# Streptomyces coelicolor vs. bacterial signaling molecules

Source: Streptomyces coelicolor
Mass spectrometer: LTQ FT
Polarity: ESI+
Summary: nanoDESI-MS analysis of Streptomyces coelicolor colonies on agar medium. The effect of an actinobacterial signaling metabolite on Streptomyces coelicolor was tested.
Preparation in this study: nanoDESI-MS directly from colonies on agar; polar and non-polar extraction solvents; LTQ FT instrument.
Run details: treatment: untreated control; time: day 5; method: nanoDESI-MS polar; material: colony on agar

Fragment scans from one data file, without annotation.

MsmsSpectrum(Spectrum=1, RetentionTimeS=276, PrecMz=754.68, ms2=[(392.31,4.1),(437.26,6.4),(454.18,22.1),(455.18,13.8),(456.21,3.8),(537.19,12.5),(538.25,6.2),(553.62,5.9),(554.37,86.4),(555.32,42.5),(608.26,8.7),(609.34,6.3),(635.43,8.7),(636.32,78.8),(637.32,65.6),(638.34,17.7),(639.28,5.1),(653.32,14.5),(654.28,28.5),(655.34,16.5),(702.50,3.6),(708.43,5.1),(719.33,15.9),(720.29,15.2),(735.42,7.3),(736.35,40.6),(737.39,100.0),(738.37,59.8)])

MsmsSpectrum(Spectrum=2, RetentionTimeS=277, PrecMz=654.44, ms2=[(408.36,7.8),(428.33,5.1),(438.95,16.4),(453.29,12.1),(454.22,4.3),(518.10,6.5),(519.37,15.2),(525.51,3.9),(551.13,4.4),(552.41,6.5),(553.32,100.0),(554.48,98.0),(555.50,5.1),(559.42,3.4),(590.03,3.6),(607.73,8.2),(635.21,66.8),(636.19,84.8)])

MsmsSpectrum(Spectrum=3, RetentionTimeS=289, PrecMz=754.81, ms2=[(425.16,9.1),(454.21,21.5),(455.09,5.6),(525.40,4.9),(537.27,11.3),(553.32,36.7),(554.31,79.9),(555.24,16.7),(607.43,8.8),(608.41,10.9),(623.66,5.5),(635.21,44.1),(636.23,70.5),(637.26,36.7),(638.34,8.6),(653.45,36.3),(654.34,23.9),(655.45,5.5),(709.37,5.4),(711.00,5.2),(717.52,5.0),(718.40,19.2),(719.50,26.2),(720.53,7.9),(735.42,48.0),(736.45,100.0),(737.39,64.7),(738.42,26.5)])

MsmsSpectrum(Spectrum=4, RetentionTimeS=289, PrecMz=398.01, ms2=[(161.02,6.8),(163.04,5.5),(206.93,16.6),(240.01,12.4),(241.02,11.2),(251.04,8.6),(255.18,5.9),(266.04,6.1),(269.18,8.8),(282.97,8.3),(284.04,7.8),(307.94,6.2),(337.13,15.8),(340.62,10.5),(351.26,6.2),(352.23,10.4),(353.25,15.2),(354.26,7.8),(361.19,8.4),(365.34,8.6),(366.44,6.8),(369.33,30.7),(379.07,100.0),(380.13,86.0),(381.17,28.2),(382.20,63.1),(387.93,24.3),(388.82,9.5)])

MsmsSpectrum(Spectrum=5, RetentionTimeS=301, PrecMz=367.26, ms2=[(185.02,5.1),(202.97,100.0),(203.96,81.2),(205.07,20.0),(238.06,3.6),(245.93,9.0),(251.06,19.2),(252.02,5.4),(269.13,3.5),(275.01,3.4),(276.01,20.5),(276.96,6.5),(304.99,5.5),(305.96,96.4),(306.95,29.7),(320.95,6.7),(322.30,8.3),(323.21,4.9),(335.95,5.4),(336.62,3.9),(348.10,34.3),(349.04,45.7),(350.10,16.6),(351.23,9.7),(352.43,7.5),(357.11,5.8),(357.82,20.3),(358.81,5.4)])

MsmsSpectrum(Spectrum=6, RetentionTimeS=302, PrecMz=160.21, ms2=[(98.86,7.3),(99.85,4.4),(112.90,100.0),(113.90,6.9),(114.89,4.3),(116.85,13.3),(131.92,11.1),(140.86,2.2),(141.89,3.2)])

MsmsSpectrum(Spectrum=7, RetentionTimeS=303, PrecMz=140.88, ms2=[(73.84,66.7),(74.82,3.7),(80.83,2.2),(95.90,100.0),(96.79,5.7),(98.80,14.5),(111.85,3.6),(112.93,3.9),(113.84,3.4),(122.89,3.6)])

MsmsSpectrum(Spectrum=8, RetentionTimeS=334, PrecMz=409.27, ms2=[(160.97,10.0),(221.05,2.6),(250.13,3.3),(266.09,2.4),(268.07,3.3),(363.23,3.2),(376.25,100.0),(377.23,28.9),(378.24,9.2),(380.09,2.4),(390.18,3.0),(391.21,10.0),(392.23,7.1),(393.21,8.8),(394.20,2.3),(395.22,6.8)])

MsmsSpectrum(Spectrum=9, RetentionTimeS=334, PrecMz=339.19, ms2=[(122.96,2.2),(124.96,2.1),(127.92,2.1),(135.07,2.8),(142.06,2.7),(149.00,3.4),(156.02,2.4),(163.12,4.1),(170.08,3.3),(177.06,2.5),(184.10,3.8),(191.03,2.9),(198.15,5.0),(212.05,4.5),(226.10,6.0),(240.16,7.1),(254.21,6.3),(268.16,5.3),(282.21,4.0),(303.20,46.1),(304.27,8.7),(320.20,5.1),(321.22,100.0),(322.21,14.3)])

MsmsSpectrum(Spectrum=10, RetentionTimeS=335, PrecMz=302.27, ms2=[(170.86,7.7),(184.85,12.3),(186.11,15.2),(191.08,12.0),(213.07,7.8),(217.00,16.0),(238.10,8.9),(241.11,18.5),(242.02,16.9),(243.04,19.4),(244.01,9.7),(245.01,58.5),(246.10,8.0),(256.18,33.3),(256.99,8.9),(258.94,100.0),(259.88,16.5),(260.92,17.1),(266.00,11.9),(270.84,11.8),(271.58,47.4),(272.81,7.8),(274.11,8.6),(282.98,90.9),(284.06,98.4),(285.08,25.7),(286.21,7.3),(292.89,9.3)])

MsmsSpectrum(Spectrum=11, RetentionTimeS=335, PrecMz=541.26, ms2=[(343.29,17.7),(360.00,11.6),(375.11,8.0),(393.09,7.0),(395.01,6.3),(403.19,8.3),(425.28,11.6),(428.13,7.3),(450.21,13.9),(451.03,9.9),(466.47,10.8),(467.38,15.6),(469.10,9.6),(479.26,9.3),(480.15,26.4),(481.09,9.2),(496.09,28.4),(497.11,16.9),(498.07,10.0),(505.44,9.0),(510.19,12.0),(510.94,13.0),(512.21,8.6),(522.06,100.0),(523.07,93.3),(524.15,46.7),(531.13,27.4),(532.18,16.1)])

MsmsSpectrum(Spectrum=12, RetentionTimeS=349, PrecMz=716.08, ms2=[(283.21,3.2),(303.24,6.3),(304.29,3.5),(319.17,100.0),(320.20,11.9),(385.26,5.8),(386.40,4.0),(395.32,3.1),(396.41,7.3),(397.23,84.6),(398.24,16.9),(401.17,57.0),(402.18,10.3),(513.60,2.8),(514.46,4.8),(515.33,59.1),(516.35,13.5),(519.29,7.0),(569.15,3.4),(584.23,2.6),(596.29,14.1),(597.30,79.6),(598.28,17.2),(679.23,4.0),(696.34,5.8),(697.37,11.2),(698.25,6.1),(698.94,3.7)])

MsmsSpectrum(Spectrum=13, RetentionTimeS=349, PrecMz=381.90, ms2=[(185.10,16.9),(190.98,35.0),(229.91,14.8),(235.02,12.0),(241.27,7.5),(246.15,20.5),(266.08,7.8),(267.15,11.4),(284.04,9.0),(290.50,7.0),(321.09,11.1),(335.32,8.0),(336.15,7.5),(337.01,13.1),(338.12,11.4),(338.98,6.7),(346.14,9.5),(351.04,7.3),(352.25,12.6),(353.27,10.5),(358.76,7.6),(359.56,7.4),(363.05,53.5),(364.08,100.0),(365.13,27.7),(366.05,15.2),(371.75,13.5),(372.47,16.3)])

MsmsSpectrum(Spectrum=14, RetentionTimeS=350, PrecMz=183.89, ms2=[(66.81,22.4),(68.85,13.1),(69.88,29.4),(70.84,10.9),(82.76,11.6),(84.88,16.6),(94.95,21.1),(95.86,8.3),(98.98,37.9),(108.90,91.8),(110.00,12.7),(112.91,16.3),(118.99,9.0),(126.94,17.1),(136.95,45.3),(137.89,22.0),(138.92,23.0),(141.91,14.9),(142.84,76.9),(153.94,52.8),(154.91,99.2),(155.98,31.8),(160.70,8.8),(164.90,100.0),(165.93,65.5),(166.91,31.5),(168.05,11.5),(174.48,11.5)])

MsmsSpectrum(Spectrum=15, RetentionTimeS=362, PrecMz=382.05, ms2=[(155.98,11.6),(185.16,12.5),(190.94,38.6),(223.87,13.5),(234.98,29.7),(236.12,14.3),(238.03,13.9),(242.33,9.5),(246.15,56.5),(247.92,12.4),(254.12,14.6),(265.87,8.8),(266.95,12.6),(320.46,11.6),(321.21,30.5),(322.12,14.8),(323.24,21.0),(336.94,20.6),(338.29,13.9),(339.07,25.2),(353.25,12.2),(362.98,100.0),(363.99,79.0),(364.52,61.1),(365.04,38.1),(366.07,48.7),(371.66,10.8),(372.28,28.8)])

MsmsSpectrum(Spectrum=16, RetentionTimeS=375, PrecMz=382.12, ms2=[(172.21,6.2),(185.04,16.0),(190.86,31.1),(212.81,6.0),(214.02,5.2),(223.89,6.8),(234.95,24.1),(246.08,22.9),(266.14,15.3),(267.13,7.7),(268.06,5.8),(275.83,5.1),(284.96,5.9),(292.48,6.5),(297.01,5.4),(320.89,17.9),(321.73,9.4),(322.37,6.0),(324.51,8.3),(336.06,11.3),(338.22,7.3),(339.04,17.3),(359.16,6.2),(363.16,54.6),(364.07,100.0),(365.17,28.0),(366.16,16.9),(372.74,7.0)])

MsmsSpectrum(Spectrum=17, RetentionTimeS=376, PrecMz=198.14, ms2=[(80.85,3.9),(94.91,2.4),(108.96,2.3),(122.90,6.2),(136.90,2.2),(137.86,38.5),(138.97,2.3),(141.05,2.2),(151.10,2.1),(152.01,9.9),(152.91,9.5),(154.01,84.1),(154.91,23.2),(155.73,2.2),(156.99,2.3),(163.86,4.2),(168.00,6.3),(168.99,31.6),(169.94,5.9),(178.91,12.5),(179.97,17.6),(180.89,100.0),(181.88,6.0)])

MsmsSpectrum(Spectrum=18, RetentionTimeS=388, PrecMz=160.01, ms2=[(69.85,2.8),(98.84,6.2),(99.82,5.2),(112.88,100.0),(113.89,8.2),(114.93,10.6),(116.87,14.3),(131.91,3.1),(140.90,3.2)])

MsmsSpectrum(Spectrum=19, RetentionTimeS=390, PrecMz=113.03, ms2=[(56.79,35.5),(69.90,11.2),(73.95,100.0),(79.83,4.5),(84.01,2.6),(86.20,3.3),(94.84,10.6),(96.71,98.8),(97.91,7.6)])

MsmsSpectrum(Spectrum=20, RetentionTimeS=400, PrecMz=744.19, ms2=[(283.17,4.6),(284.25,2.4),(319.24,97.1),(320.28,10.4),(343.31,2.6),(401.19,59.0),(402.13,8.0),(424.19,2.1),(425.19,100.0),(426.22,22.0),(484.37,2.1),(519.31,5.2),(542.40,3.6),(543.38,67.1),(544.32,15.5),(624.30,2.6),(625.29,87.8),(626.38,20.8),(725.15,5.2)])

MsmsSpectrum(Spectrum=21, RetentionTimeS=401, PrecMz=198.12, ms2=[(80.87,2.6),(95.00,4.1),(108.85,2.3),(122.95,4.3),(126.87,3.1),(137.91,23.5),(152.02,4.5),(152.98,7.1),(154.03,100.0),(154.92,13.5),(156.94,2.7),(167.96,3.2),(168.92,23.2),(170.00,4.3),(170.95,2.6),(178.88,14.5),(179.91,15.6),(180.90,68.4),(182.01,2.3)])

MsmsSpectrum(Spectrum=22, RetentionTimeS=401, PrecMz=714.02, ms2=[(266.99,11.1),(303.15,87.2),(304.32,14.7),(319.23,99.2),(367.24,7.6),(385.21,100.0),(386.21,25.3),(395.25,96.9),(396.20,16.2),(397.20,53.1),(401.25,55.2),(410.45,7.0),(411.33,6.2),(512.36,6.5),(513.32,59.7),(514.29,21.9),(515.36,49.2),(529.35,19.8),(530.43,6.1),(594.32,17.5),(595.37,89.6),(596.31,20.0),(597.28,42.4),(668.13,8.4),(669.02,8.0),(694.50,11.0),(695.39,16.3),(696.46,9.8)])

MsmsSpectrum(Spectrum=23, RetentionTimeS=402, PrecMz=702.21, ms2=[(201.03,27.3),(301.19,5.1),(303.15,21.3),(304.29,14.0),(319.20,100.0),(320.19,17.3),(381.28,10.3),(382.35,15.4),(383.21,85.0),(384.17,19.4),(385.17,15.6),(386.20,13.1),(397.22,4.6),(401.18,58.5),(402.27,13.9),(478.99,5.9),(500.35,14.7),(501.33,62.0),(502.42,16.4),(516.31,6.0),(579.98,6.5),(581.37,7.9),(582.31,31.0),(583.29,94.7),(584.30,21.2),(682.57,5.9),(683.43,6.7),(684.21,4.8)])

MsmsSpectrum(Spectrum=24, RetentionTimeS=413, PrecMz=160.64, ms2=[(98.87,4.1),(99.94,9.5),(100.96,8.2),(112.92,25.3),(113.88,100.0),(115.06,16.8),(116.02,4.0),(116.96,7.0),(117.85,15.0),(118.95,3.4),(129.98,16.8),(131.99,9.8),(132.86,13.5),(142.02,6.5),(142.86,42.5),(143.99,27.4),(145.99,7.5)])

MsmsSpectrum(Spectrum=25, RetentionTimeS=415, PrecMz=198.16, ms2=[(69.91,2.5),(80.85,3.7),(94.94,4.6),(108.92,2.1),(112.97,2.6),(122.91,2.5),(126.87,2.5),(129.07,2.2),(136.94,3.3),(137.91,24.2),(152.13,5.3),(152.94,6.5),(153.99,100.0),(155.03,11.7),(163.09,2.4),(167.88,2.2),(168.94,26.5),(170.04,5.2),(170.96,3.0),(178.92,20.9),(179.93,16.7),(180.99,61.9),(181.99,3.0)])

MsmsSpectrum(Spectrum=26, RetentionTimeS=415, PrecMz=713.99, ms2=[(267.13,9.6),(303.22,68.1),(304.15,11.1),(319.19,46.6),(367.23,8.6),(385.26,93.3),(386.24,14.5),(395.26,100.0),(396.29,14.7),(397.21,7.1),(401.22,19.4),(411.37,13.6),(513.36,49.5),(514.42,8.6),(529.35,17.6),(566.14,16.9),(567.10,9.8),(568.05,10.1),(594.31,8.7),(595.35,82.0),(596.35,29.2),(597.42,10.0),(668.23,19.1),(669.24,11.7),(694.38,22.5),(695.36,36.4),(696.46,14.3),(697.29,12.3)])

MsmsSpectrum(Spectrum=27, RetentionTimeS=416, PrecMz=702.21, ms2=[(201.05,22.9),(284.23,5.4),(303.19,17.8),(304.21,12.5),(319.21,100.0),(320.33,15.2),(381.30,11.8),(382.30,17.9),(383.12,84.4),(384.17,14.6),(385.16,15.0),(386.20,13.2),(401.20,56.2),(402.19,11.3),(478.98,10.7),(499.33,4.8),(500.42,14.7),(501.31,49.7),(502.38,11.2),(579.95,19.7),(581.26,6.3),(582.43,36.4),(583.30,78.2),(584.31,20.1),(682.45,9.2),(683.31,12.5),(684.31,9.7),(685.25,5.0)])

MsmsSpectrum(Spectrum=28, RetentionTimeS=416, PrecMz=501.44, ms2=[(164.92,5.9),(183.24,4.7),(185.12,3.0),(201.02,39.9),(201.89,2.6),(249.17,2.5),(284.51,2.7),(299.51,3.8),(300.44,10.1),(301.22,62.9),(302.24,11.9),(319.38,4.3),(382.26,38.2),(383.19,100.0),(384.37,9.2),(397.44,2.0),(398.33,2.3),(455.62,3.7),(482.15,3.2)])

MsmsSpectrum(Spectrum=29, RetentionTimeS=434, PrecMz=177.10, ms2=[(80.92,6.5),(94.99,15.9),(107.02,10.0),(120.05,2.8),(120.95,29.5),(131.09,2.4),(132.01,2.1),(132.92,8.2),(133.99,2.3),(134.95,17.8),(135.97,4.3),(148.05,5.2),(148.99,29.4),(150.00,6.0),(158.08,7.8),(158.92,100.0),(160.01,7.5),(163.09,3.1)])

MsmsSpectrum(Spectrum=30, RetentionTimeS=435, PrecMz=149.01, ms2=[(101.84,17.0),(106.93,2.1),(120.95,4.7),(129.89,100.0),(130.93,28.3),(131.94,2.7)])

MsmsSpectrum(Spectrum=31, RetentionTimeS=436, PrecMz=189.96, ms2=[(85.96,5.3),(94.95,3.1),(119.01,3.3),(119.97,5.6),(121.01,3.2),(128.97,15.9),(130.00,4.7),(133.04,11.4),(142.97,20.5),(144.04,7.0),(145.03,16.9),(145.96,20.7),(146.96,100.0),(148.09,9.7),(149.11,3.2),(153.93,2.3),(158.92,4.3),(160.10,3.0),(160.93,34.1),(161.96,16.3),(163.05,6.7),(166.95,2.5),(170.98,56.7),(171.97,27.1),(173.06,3.2),(174.02,3.3),(175.04,2.6),(180.26,3.8)])

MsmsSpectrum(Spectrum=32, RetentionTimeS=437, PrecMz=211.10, ms2=[(69.93,14.4),(110.01,6.8),(125.03,6.4),(126.08,7.7),(152.92,7.0),(154.00,5.7),(155.04,8.2),(163.95,31.0),(164.92,31.7),(165.89,57.8),(166.97,15.0),(168.08,13.1),(169.01,28.0),(170.08,8.8),(174.15,6.3),(175.15,20.3),(181.00,13.1),(182.02,42.5),(183.12,71.0),(184.05,28.5),(187.02,15.7),(191.96,74.8),(193.07,100.0),(194.04,30.8),(195.10,11.3),(201.00,10.4),(201.68,11.6),(202.98,9.5)])

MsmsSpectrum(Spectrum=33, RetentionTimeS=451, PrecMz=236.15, ms2=[(69.85,6.0),(109.93,43.8),(110.85,3.5),(121.99,2.3),(137.80,13.8),(148.87,4.1),(162.00,51.8),(162.97,6.1),(165.95,100.0),(166.97,8.8),(190.01,16.7),(191.04,8.7),(191.97,2.7),(193.99,2.1),(207.01,59.7),(208.04,9.6),(209.02,5.0),(217.07,22.8),(217.92,11.5),(219.04,3.3)])

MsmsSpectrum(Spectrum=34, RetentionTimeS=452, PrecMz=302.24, ms2=[(143.99,5.1),(171.03,7.5),(185.94,11.9),(211.11,5.0),(211.99,5.6),(213.05,11.3),(217.00,11.7),(227.10,8.4),(238.12,6.6),(240.80,6.5),(242.92,26.2),(244.95,14.5),(256.10,19.9),(257.11,10.4),(258.07,7.7),(258.95,73.4),(260.03,13.5),(261.12,7.8),(266.00,6.0),(271.13,11.0),(273.05,13.4),(274.19,6.3),(275.19,5.7),(283.09,100.0),(284.05,74.6),(285.05,37.3),(286.06,10.8),(293.89,5.9)])

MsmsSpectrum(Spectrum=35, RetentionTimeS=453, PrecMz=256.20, ms2=[(110.19,11.7),(117.91,11.7),(121.89,8.5),(126.00,17.6),(126.98,8.9),(160.41,10.0),(162.90,19.2),(164.13,5.0),(193.00,6.7),(195.15,11.9),(196.21,19.0),(197.28,11.6),(198.96,12.6),(207.22,5.6),(210.18,11.1),(211.19,100.0),(220.07,28.3),(225.84,28.3),(227.04,21.5),(227.92,21.2),(229.30,14.1),(237.17,18.6),(238.19,37.9),(239.24,9.6),(240.15,16.8),(240.85,19.1),(246.86,6.4),(247.41,6.1)])

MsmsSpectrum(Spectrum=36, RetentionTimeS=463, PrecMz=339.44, ms2=[(108.84,2.1),(122.96,2.3),(127.96,2.6),(149.02,2.8),(156.00,4.2),(163.05,2.8),(170.03,2.6),(177.04,3.1),(184.03,4.9),(198.16,4.5),(205.10,2.6),(212.10,5.1),(226.12,4.7),(240.14,6.3),(241.15,3.0),(248.97,4.9),(254.23,4.1),(268.23,4.3),(278.98,2.7),(282.22,3.9),(296.10,2.2),(303.24,43.7),(303.80,3.0),(304.31,13.9),(320.16,4.8),(321.22,100.0),(322.19,32.3),(330.78,2.4)])

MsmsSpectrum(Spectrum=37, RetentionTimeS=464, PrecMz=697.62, ms2=[(531.44,10.3),(550.16,24.2),(551.12,11.8),(565.51,9.4),(568.23,10.1),(581.25,11.6),(582.24,10.5),(595.54,9.3),(597.09,9.6),(623.17,9.2),(624.09,10.7),(634.25,16.6),(636.46,33.3),(641.48,8.7),(651.22,9.8),(652.30,72.6),(653.32,31.9),(654.14,13.8),(666.38,12.3),(667.35,18.8),(674.07,13.5),(674.72,11.1),(678.25,96.2),(679.20,100.0),(680.15,43.8),(681.01,18.6),(687.54,19.7),(688.36,9.2)])

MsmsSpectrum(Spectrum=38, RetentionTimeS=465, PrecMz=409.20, ms2=[(160.91,6.7),(220.08,7.4),(221.02,26.1),(222.09,10.1),(238.07,4.2),(240.08,11.9),(248.14,5.7),(249.10,15.8),(250.11,47.4),(266.10,36.3),(294.10,10.2),(348.03,4.4),(349.18,4.1),(362.29,30.2),(363.19,7.6),(364.17,4.9),(365.21,5.4),(376.24,100.0),(377.32,27.8),(378.28,20.0),(390.20,30.0),(391.22,28.2),(392.30,27.3),(393.33,19.7),(394.24,4.7),(395.19,17.1),(399.22,6.0),(400.13,7.2)])

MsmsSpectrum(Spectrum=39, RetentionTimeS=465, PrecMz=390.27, ms2=[(227.79,8.1),(249.98,7.0),(252.09,6.3),(263.05,18.1),(267.23,9.9),(275.01,29.5),(281.31,6.5),(289.04,6.7),(291.27,9.8),(301.05,6.1),(306.19,13.2),(319.14,27.5),(320.12,6.8),(324.16,17.8),(331.18,10.1),(333.97,6.9),(345.21,8.7),(346.29,9.0),(347.20,13.2),(354.21,20.3),(358.20,14.6),(360.11,9.4),(362.24,18.1),(363.34,29.0),(372.15,100.0),(373.06,58.8),(375.25,16.7),(376.11,15.0)])

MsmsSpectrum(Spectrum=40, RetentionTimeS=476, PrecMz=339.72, ms2=[(128.07,2.4),(135.05,2.7),(139.07,2.0),(142.14,2.4),(148.98,3.6),(152.99,2.1),(156.08,3.6),(163.04,3.6),(170.04,3.6),(177.10,3.4),(184.07,3.5),(191.14,2.5),(198.10,4.7),(205.25,2.1),(212.12,4.2),(226.15,5.4),(240.21,5.5),(249.18,5.8),(254.22,5.9),(268.19,4.5),(282.22,4.0),(296.29,2.1),(303.24,46.7),(304.21,17.2),(321.23,100.0),(322.21,30.7),(330.23,3.1)])

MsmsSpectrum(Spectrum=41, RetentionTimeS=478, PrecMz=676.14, ms2=[(513.01,5.9),(528.32,6.0),(530.27,5.9),(575.55,10.4),(601.47,23.6),(602.20,6.7),(602.76,9.3),(609.90,8.5),(613.37,12.0),(614.89,12.0),(615.97,12.7),(618.03,10.6),(630.09,5.9),(631.13,35.6),(632.18,17.0),(633.43,9.7),(640.37,7.2),(644.98,10.7),(645.74,9.4),(646.65,14.7),(652.68,14.2),(654.73,6.9),(655.29,8.0),(657.06,87.3),(658.12,100.0),(659.21,65.6),(665.78,19.5),(666.44,6.3)])

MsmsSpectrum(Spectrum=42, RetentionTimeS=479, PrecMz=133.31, ms2=[(60.78,2.8),(84.86,3.6),(85.91,100.0),(86.86,85.1),(87.91,3.0),(88.89,2.5),(89.94,2.2),(90.85,2.7),(104.84,20.8),(105.87,4.5),(114.88,36.1),(115.83,12.6),(116.96,3.6)])

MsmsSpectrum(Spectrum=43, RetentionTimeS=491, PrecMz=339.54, ms2=[(123.07,2.3),(127.96,3.0),(134.95,2.4),(141.98,2.2),(148.95,3.7),(156.00,2.8),(163.02,3.2),(170.06,3.8),(177.11,3.4),(184.02,4.2),(191.07,2.7),(195.01,2.1),(198.10,4.8),(205.06,2.5),(207.13,2.3),(212.13,5.1),(226.11,6.1),(233.12,2.4),(240.19,5.5),(249.04,4.6),(254.20,6.2),(268.12,5.0),(282.18,5.4),(303.19,50.9),(304.25,11.6),(320.18,4.4),(321.25,100.0),(322.21,24.4)])

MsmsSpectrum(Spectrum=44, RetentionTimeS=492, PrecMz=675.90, ms2=[(472.18,8.2),(473.50,7.5),(495.20,8.3),(544.11,10.0),(546.33,7.2),(555.31,9.5),(568.25,7.1),(573.31,18.6),(574.27,7.8),(575.50,11.0),(577.37,8.1),(585.17,9.1),(611.35,10.1),(612.20,26.2),(613.21,22.2),(615.19,13.7),(628.83,26.7),(630.05,21.6),(631.06,24.1),(632.10,14.6),(635.51,9.0),(645.86,11.0),(656.28,81.6),(657.27,100.0),(658.29,57.4),(659.25,21.2),(665.08,10.8),(665.82,10.5)])

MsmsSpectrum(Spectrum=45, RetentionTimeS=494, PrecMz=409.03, ms2=[(161.09,10.1),(221.01,11.6),(222.10,6.3),(240.02,13.5),(248.11,3.4),(249.07,8.8),(250.12,21.2),(251.14,4.2),(254.02,3.8),(266.05,14.9),(267.07,3.8),(268.16,4.4),(294.10,4.1),(349.23,4.3),(362.24,11.5),(363.11,6.4),(365.12,6.6),(376.25,100.0),(377.26,29.5),(378.25,16.0),(380.26,3.4),(390.25,12.9),(391.22,23.9),(392.29,29.3),(393.30,15.9),(394.29,6.1),(395.22,14.2),(400.00,6.3)])

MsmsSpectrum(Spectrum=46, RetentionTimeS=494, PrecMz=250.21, ms2=[(81.09,2.3),(130.92,2.3),(149.94,6.4),(179.06,5.1),(192.05,5.8),(206.09,56.2),(207.09,2.4),(220.10,5.9),(221.04,100.0),(230.99,2.9),(232.05,15.7)])

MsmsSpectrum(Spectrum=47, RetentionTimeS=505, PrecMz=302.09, ms2=[(171.07,13.8),(186.06,6.7),(205.00,9.3),(212.05,14.0),(212.98,20.3),(216.95,11.3),(218.06,7.7),(226.90,10.1),(241.05,40.0),(242.02,7.9),(243.00,15.5),(244.99,26.4),(255.18,6.9),(256.22,41.9),(257.04,9.6),(258.95,71.6),(259.98,12.2),(271.13,56.7),(272.00,9.2),(273.12,10.8),(278.91,14.4),(283.07,100.0),(284.04,81.7),(285.16,18.2),(286.26,6.7),(292.00,7.9),(292.53,10.1),(294.00,7.9)])

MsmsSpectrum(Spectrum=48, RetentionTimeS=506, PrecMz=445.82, ms2=[(192.13,8.7),(313.05,8.7),(314.10,8.7),(329.35,10.1),(338.91,8.2),(348.08,11.6),(354.59,18.0),(355.14,12.8),(355.81,7.8),(366.81,10.8),(385.07,25.0),(398.18,8.7),(398.95,46.7),(400.17,12.5),(401.17,18.5),(409.17,14.0),(412.48,13.4),(414.28,14.6),(415.38,14.1),(422.51,14.8),(426.22,53.6),(427.22,100.0),(428.23,39.2),(429.18,8.5),(430.01,15.7),(435.51,48.0),(436.35,49.7),(437.25,7.9)])

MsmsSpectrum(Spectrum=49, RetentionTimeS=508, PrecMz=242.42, ms2=[(87.94,100.0),(167.86,5.4),(178.73,2.2),(212.98,10.6),(224.09,11.9),(237.59,5.3)])

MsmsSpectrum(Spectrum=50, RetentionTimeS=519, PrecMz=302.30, ms2=[(115.97,6.1),(171.04,6.2),(185.92,11.7),(212.91,9.3),(217.08,19.3),(226.99,12.0),(240.93,15.2),(241.50,8.9),(242.92,23.6),(244.96,29.6),(245.94,7.2),(255.01,6.9),(256.09,28.4),(257.08,13.1),(258.94,100.0),(259.97,13.4),(260.97,12.8),(270.98,25.0),(271.50,18.5),(273.08,11.0),(275.09,8.5),(283.02,86.2),(284.05,87.2),(285.02,33.9),(285.99,6.7),(290.01,7.6),(292.59,8.7),(293.65,17.3)])

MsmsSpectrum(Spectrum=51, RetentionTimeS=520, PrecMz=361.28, ms2=[(213.04,9.3),(213.87,10.3),(227.10,12.7),(229.11,10.5),(245.01,100.0),(246.04,13.7),(270.09,22.2),(270.67,8.1),(281.01,16.7),(300.24,8.6),(301.13,10.2),(302.17,8.9),(305.18,6.5),(309.42,7.1),(314.11,9.2),(315.08,10.8),(315.80,10.6),(317.02,13.8),(325.12,15.5),(329.88,8.7),(331.22,15.2),(342.12,49.9),(343.03,49.3),(344.07,30.6),(345.05,16.2),(351.06,11.3),(351.63,13.9),(352.22,7.4)])
